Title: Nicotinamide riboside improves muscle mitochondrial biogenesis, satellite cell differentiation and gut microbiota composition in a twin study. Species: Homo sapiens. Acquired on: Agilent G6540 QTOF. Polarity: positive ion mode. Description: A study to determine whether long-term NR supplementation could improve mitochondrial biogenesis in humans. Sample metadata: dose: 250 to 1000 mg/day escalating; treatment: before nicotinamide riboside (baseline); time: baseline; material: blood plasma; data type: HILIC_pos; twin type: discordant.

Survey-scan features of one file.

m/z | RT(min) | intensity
1589.049 | 1.37 | 1.9e3
258.110 | 1.37 | 1.2e3
172.120 | 1.37 | 1.0e3
341.307 | 1.37 | 4.0e2
1587.038 | 1.38 | 1.2e3
1085.666 | 1.38 | 1.2e3
302.196 | 1.38 | 9.3e2
339.289 | 1.38 | 9.2e2
1098.630 | 1.38 | 6.1e2
175.988 | 1.38 | 5.7e2
1083.671 | 1.38 | 5.5e2
199.127 | 1.38 | 5.4e2
536.404 | 1.39 | 1.9e3
396.164 | 1.39 | 1.2e3
621.275 | 1.39 | 8.1e2
1085.655 | 1.39 | 7.4e2
672.290 | 1.39 | 7.0e2
1096.610 | 1.39 | 5.9e2
283.105 | 1.39 | 4.1e2
682.327 | 1.40 | 2.0e3
1585.014 | 1.40 | 1.0e3
1053.690 | 1.40 | 8.8e2
1108.625 | 1.40 | 8.7e2
1055.707 | 1.40 | 7.3e2
532.340 | 1.40 | 5.8e2
1051.676 | 1.40 | 5.4e2
987.640 | 1.41 | 2.2e3
1068.141 | 1.41 | 9.3e2
619.257 | 1.41 | 6.9e2
1093.592 | 1.41 | 4.2e2
521.210 | 1.42 | 1.1e3
765.499 | 1.42 | 9.6e2
1540.040 | 1.42 | 7.1e2
1077.626 | 1.42 | 7.1e2
578.392 | 1.42 | 6.0e2
1277.900 | 1.42 | 5.7e2
583.260 | 1.42 | 5.3e2
1028.688 | 1.44 | 2.3e3
337.273 | 1.44 | 1.3e3
1055.631 | 1.44 | 1.3e3
